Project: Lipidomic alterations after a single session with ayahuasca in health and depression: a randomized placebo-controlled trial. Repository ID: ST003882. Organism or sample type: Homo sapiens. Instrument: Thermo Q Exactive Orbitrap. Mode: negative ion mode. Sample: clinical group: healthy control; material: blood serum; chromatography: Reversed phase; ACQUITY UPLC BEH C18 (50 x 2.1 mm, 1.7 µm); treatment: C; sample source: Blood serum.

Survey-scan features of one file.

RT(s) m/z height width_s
212 452.8735 8.8e4 8
212 315.9155 7.8e4 28
213 330.8926 2.6e5 47
213 365.0314 2.0e5 22
213 178.9631 9.1e4 50
213 319.9960 8.8e4 23
213 537.3463 8.0e4 7
213 353.9292 1.0e5 14
213 519.2793 8.1e4 46
213 472.9166 7.7e4 33
213 136.9359 7.2e4 9
214 217.0117 3.4e5 45
214 414.8724 1.0e5 53
215 305.2486 1.7e5 9
215 547.8624 1.3e5 37
215 209.0042 8.5e4 6
215 286.9507 9.2e4 97
215 245.1030 7.4e4 34
215 253.1443 7.4e4 46
215 145.0869 6.9e4 14
216 347.8781 1.4e5 33
216 141.0622 1.2e5 20
216 367.8856 7.9e4 17
217 190.8945 1.6e5 100
217 412.8738 1.5e5 103
217 339.2903 9.7e4 22
218 141.0116 2.6e5 13
218 216.9857 1.0e5 17
218 156.9514 8.7e4 62
218 426.8528 8.1e4 17
218 334.8965 3.4e5 149
218 122.0328 6.9e4 9
219 336.8936 1.7e5 80
219 302.9988 1.3e5 32
219 140.9724 1.2e5 24
219 290.9058 1.0e5 40
220 424.8560 1.5e5 25
220 357.9748 8.6e4 10
220 127.8973 8.3e4 56
220 235.9209 7.5e4 20
221 396.8766 7.1e4 7
221 259.1187 7.8e4 36
221 229.0446 6.9e4 30
222 141.0113 2.4e5 15
222 217.0218 9.0e4 12
222 396.1458 7.5e4 10
223 111.0200 8.0e4 20
223 294.9425 7.5e4 16
223 410.1617 7.3e4 8
224 512.8382 1.0e5 20
224 452.8733 8.3e4 39
224 141.0263 7.5e4 32
224 457.9978 7.1e4 15
224 271.9254 6.7e4 21
225 543.2974 1.5e5 5
225 221.0665 7.3e4 21
226 330.9559 1.9e5 88
226 173.1043 1.1e5 11
226 444.8635 1.1e5 36
226 125.8997 1.1e5 18
226 327.2540 7.4e4 7
227 469.8851 3.3e5 124
228 257.1394 8.4e4 12
229 217.0906 1.0e5 4
229 471.8824 7.8e4 15
229 146.9186 7.8e4 36
229 256.9193 1.5e5 134
230 216.9151 1.0e5 7
230 223.7983 8.2e4 44
231 217.0883 1.5e5 18
231 572.8047 9.0e4 99
231 468.8368 7.0e4 13
231 147.0134 7.0e4 32
232 357.9747 9.9e4 9
232 358.9514 8.7e4 20
233 307.9930 2.5e5 159
233 125.9002 1.7e5 14
233 428.9149 9.3e4 30
233 251.1480 7.9e4 20
234 413.2220 3.3e5 7
234 141.0112 2.7e5 19
234 397.2444 1.0e5 6
234 215.1650 7.3e4 14
234 366.8858 3.5e5 171
234 146.9598 1.4e5 38
234 246.9941 1.0e5 17
234 448.8460 9.9e4 41
234 172.9501 7.5e4 29
234 429.1981 7.2e4 7
234 146.9185 7.1e4 14
234 111.0200 6.9e4 11
235 348.8754 2.3e5 114
235 211.9312 1.3e5 36
235 274.8797 7.2e4 20
236 140.9727 1.2e5 21
236 256.9579 7.4e4 29
237 146.9707 1.4e5 47
237 157.0504 9.7e4 58
237 435.8608 9.6e4 15
237 131.0614 8.2e4 24
237 225.1133 7.4e4 18
237 818.5840 6.7e4 6
238 512.8383 8.9e4 29
239 433.9550 1.8e5 73
239 248.0799 1.3e5 7
239 426.8527 9.0e4 22
240 365.8884 1.8e5 80
240 314.8731 7.5e4 15
240 113.0608 8.6e4 34
240 117.0557 7.8e4 48
240 285.2071 7.0e4 31
241 289.9084 1.6e5 139
242 401.2179 7.5e4 12
242 216.9156 8.6e4 6
243 217.0865 1.2e5 10
244 147.9701 7.0e4 15
245 125.9002 1.3e5 15
245 327.1806 9.1e4 81
245 251.1480 8.4e4 14
245 221.0666 7.6e4 18
245 136.0165 7.0e4 20
245 229.1442 6.8e4 69
246 225.1494 6.7e4 15
247 329.1604 7.9e4 110
247 127.0764 7.3e4 28
247 131.0349 7.0e4 8
248 218.9631 1.1e5 11
248 381.0324 7.4e4 12
248 343.1760 7.2e4 28
248 259.1552 7.5e4 7
249 141.0118 2.6e5 22
249 274.9622 7.6e4 18
249 389.1818 7.4e4 5
249 172.9501 7.0e4 10
250 494.8282 8.7e4 6
250 136.8631 8.6e4 15
250 235.9209 7.5e4 14
250 173.1042 8.4e4 17
251 376.9436 7.2e4 33
251 231.9432 6.7e4 16
252 301.1293 7.3e4 12
253 367.8857 7.3e4 24
253 276.9313 8.7e4 7
253 299.1498 8.1e4 35
254 141.0113 2.6e5 15
254 146.9597 1.3e5 9
254 194.9397 7.6e4 10
254 231.0871 7.5e4 26
254 219.9990 7.4e4 14
254 111.0200 7.2e4 32
256 418.9127 7.2e4 17
256 410.1620 8.8e4 31
256 241.1807 8.4e4 18
256 212.9284 8.2e4 40
256 401.2176 7.3e4 9
257 146.9717 1.5e5 80
257 125.9002 1.2e5 9
257 209.0043 8.4e4 50
258 331.2642 9.7e4 6
258 415.2334 7.3e4 20
258 221.0666 7.0e4 6
258 331.1760 6.8e4 23
258 332.8837 1.1e5 29
258 490.8727 7.7e4 18
258 294.9424 7.2e4 25
259 137.0607 7.3e4 9
260 140.9733 1.0e5 4
260 314.8733 7.7e4 4
260 167.0713 7.1e4 22
261 188.0352 1.5e5 35
261 157.9940 7.7e4 7
261 122.0247 7.6e4 37
261 361.1869 7.0e4 11
261 358.9510 8.6e4 11
261 169.1233 7.4e4 20
261 341.2695 7.0e4 9
261 327.2539 6.8e4 9
261 206.9804 6.7e4 22
262 278.0005 3.5e5 208
262 276.9312 8.5e4 13
262 139.0765 7.9e4 7
262 283.1913 7.3e4 15
262 251.1481 6.9e4 27
263 439.2373 2.5e5 9
263 171.0199 9.8e4 8
264 161.0455 7.3e4 15
264 131.0614 7.4e4 25
265 130.9921 1.6e5 185
265 146.9595 1.2e5 6
265 259.1550 8.3e4 19
265 300.2624 8.2e4 37
265 114.9362 7.5e4 12
265 452.2779 7.0e4 4
266 225.1494 6.9e4 5
267 318.0365 1.0e5 37
267 136.0165 7.5e4 20
268 299.1497 9.5e4 48
269 117.0557 7.4e4 25
269 512.8382 8.8e4 31
269 212.9284 8.3e4 12
270 213.1135 7.3e4 29
270 171.0662 6.8e4 34
270 153.0920 6.8e4 11
271 293.9455 8.2e4 22
272 123.0564 7.8e4 7
272 141.0620 1.4e5 7
272 125.9001 1.3e5 15
272 490.8727 6.8e4 7
274 254.9066 8.0e4 15
274 194.9399 7.7e4 18
274 141.0114 2.7e5 20
274 217.1081 8.6e4 63
274 258.9161 8.2e4 4
274 161.0454 7.4e4 13
274 127.0764 7.3e4 20
275 140.9735 1.3e5 12
275 187.1339 1.1e5 72
275 377.2361 1.1e5 8
275 363.2517 9.7e4 7
275 216.9198 9.2e4 4
276 217.0207 7.5e4 9
276 614.9842 7.4e4 23
276 453.2883 6.9e4 7
277 221.0665 7.2e4 36
277 257.1760 7.2e4 19
278 173.0454 1.1e5 22
278 178.9631 8.0e4 24
279 259.1187 7.5e4 23
280 140.9720 1.4e5 62
280 478.2936 9.1e4 6
280 146.9183 8.1e4 80
280 146.9719 1.6e5 48
280 253.1443 7.1e4 15
281 375.2749 1.5e5 5
281 259.1551 9.0e4 9
281 153.0920 8.5e4 12
281 234.9286 7.7e4 10
282 255.1238 7.2e4 40
282 597.2166 7.1e4 6
282 298.1563 7.1e4 21
283 225.1133 8.0e4 19
283 183.0046 7.6e4 45
283 431.2282 7.2e4 8
284 157.0354 8.5e4 10
284 396.1459 7.7e4 23
284 371.2076 7.3e4 8
285 221.9993 7.9e4 34
285 149.0094 6.9e4 44
285 141.0114 2.9e5 20
285 307.2641 2.5e5 6
286 300.0805 1.1e5 9
286 410.1620 7.6e4 38
286 289.1291 6.9e4 3
287 243.1600 8.6e4 83
288 818.5851 7.8e4 74
289 229.0445 7.3e4 69
290 141.0608 1.4e5 18
290 453.2882 8.0e4 5
290 844.6059 7.5e4 4
290 259.1551 7.1e4 28
291 526.3146 9.9e4 7
291 169.0170 8.0e4 34
291 343.1760 7.6e4 27
291 291.0073 6.9e4 4
291 257.1029 7.5e4 76
291 457.9979 6.8e4 6
292 378.9848 9.0e4 47
292 156.9514 7.8e4 12
292 167.0713 7.2e4 25
292 418.9130 6.8e4 29
293 178.9632 8.7e4 9
294 389.1815 7.4e4 21
294 276.9313 7.1e4 30
294 218.9632 6.9e4 28
294 175.0975 7.9e4 21
294 541.3223 6.9e4 8
296 161.0454 7.5e4 27
296 626.3454 7.0e4 5
297 217.0903 1.0e5 18
297 412.9500 9.4e4 40
297 314.8732 8.0e4 15
297 113.0244 7.0e4 11
298 231.0872 9.1e4 30
298 445.2435 7.7e4 14
299 141.0113 2.7e5 12
299 197.9630 2.2e5 48
299 113.0608 9.7e4 66
299 145.0869 8.7e4 72
299 407.2651 8.6e4 48
299 215.1651 7.6e4 14
299 147.0133 7.6e4 56
299 475.2545 7.4e4 21
299 141.0619 1.4e5 21
299 217.0871 1.3e5 29
299 541.3232 8.5e4 6
299 211.9312 7.5e4 32
299 169.0170 7.1e4 5
300 216.9155 9.6e4 7
300 483.2630 8.9e4 7
300 111.0200 6.9e4 7
301 371.1707 7.2e4 11
301 298.1566 6.9e4 6
302 216.9856 8.0e4 21
302 117.0558 7.6e4 20
302 345.1553 6.8e4 11
303 141.0113 2.8e5 16
303 253.1442 8.9e4 11
303 149.0606 7.7e4 32
303 157.9940 7.1e4 41
304 230.0280 8.8e4 70
304 315.1812 7.2e4 4
304 375.1661 7.0e4 12
305 508.8126 9.7e4 15
305 213.0157 7.9e4 7
305 396.1458 7.4e4 13
305 136.8630 7.4e4 10
305 141.0259 7.2e4 11
305 547.3112 7.0e4 10
305 357.1918 8.6e4 46
305 251.1481 8.1e4 29
305 146.9194 7.3e4 11
305 257.1762 7.0e4 5
306 492.2465 7.5e4 10
306 259.1187 6.8e4 17
307 146.9720 1.6e5 19
307 217.0893 1.2e5 8
307 327.2539 8.4e4 26
307 183.0046 8.3e4 31
308 552.3304 1.7e5 10
308 624.2358 9.6e4 25
308 410.1620 7.7e4 10
308 490.8728 1.0e5 23
308 221.9993 8.9e4 21
308 344.9988 8.4e4 17
308 157.0355 7.8e4 18
308 375.2024 7.4e4 16
309 578.3460 2.3e5 9
309 168.0302 1.1e5 58
309 139.0230 8.0e4 10
309 131.0614 7.7e4 4
309 391.3156 7.7e4 17
310 116.0798 9.4e4 97
310 538.9983 1.7e5 123
310 465.3419 1.3e5 5
310 165.0407 9.3e4 113
310 217.0198 6.9e4 7
310 415.2337 6.9e4 39
311 602.3463 2.9e5 7
311 217.0865 1.4e5 8
311 141.0614 1.4e5 14
311 171.0663 8.6e4 26
311 283.1549 8.1e4 4
311 223.7979 8.0e4 5
312 300.0807 1.1e5 52
312 178.9632 1.1e5 13
312 345.1553 8.6e4 41
312 301.0774 7.8e4 7
312 283.1915 7.1e4 38
313 375.2750 1.5e5 5
313 411.1613 8.3e4 4
313 372.8654 7.5e4 21
313 842.5910 7.0e4 15
313 365.2462 3.5e5 6
313 125.9000 1.0e5 20
313 457.9980 7.8e4 25
315 413.2207 6.9e4 20
316 131.0615 6.9e4 8
316 418.9132 6.9e4 19
316 234.9287 9.3e4 10
316 320.9970 7.5e4 5
316 216.9854 6.8e4 8
316 572.8049 6.8e4 7
316 285.1345 6.7e4 4
317 224.0232 1.0e5 64
317 297.2799 8.3e4 22
317 122.0248 8.1e4 18
317 274.9621 7.8e4 15
317 301.1291 6.9e4 7
318 141.0113 2.8e5 18
318 216.9888 1.4e5 76
318 221.0665 8.6e4 21
318 347.8781 7.9e4 8
319 146.9598 1.6e5 56
319 300.2625 9.1e4 46
319 435.8610 7.5e4 4
319 172.1060 6.9e4 11
319 483.2629 1.2e5 44
319 189.9795 8.1e4 8
319 352.9485 7.9e4 16
319 189.0074 7.5e4 10
320 376.1863 8.6e4 4
322 213.0769 7.8e4 8
322 146.9602 1.4e5 7
322 431.2284 8.3e4 21
324 216.9889 1.3e5 6
324 512.8380 7.5e4 4
324 331.1398 1.0e5 23
324 271.2280 9.9e4 95
324 298.1563 8.0e4 19
325 520.2808 3.2e5 7
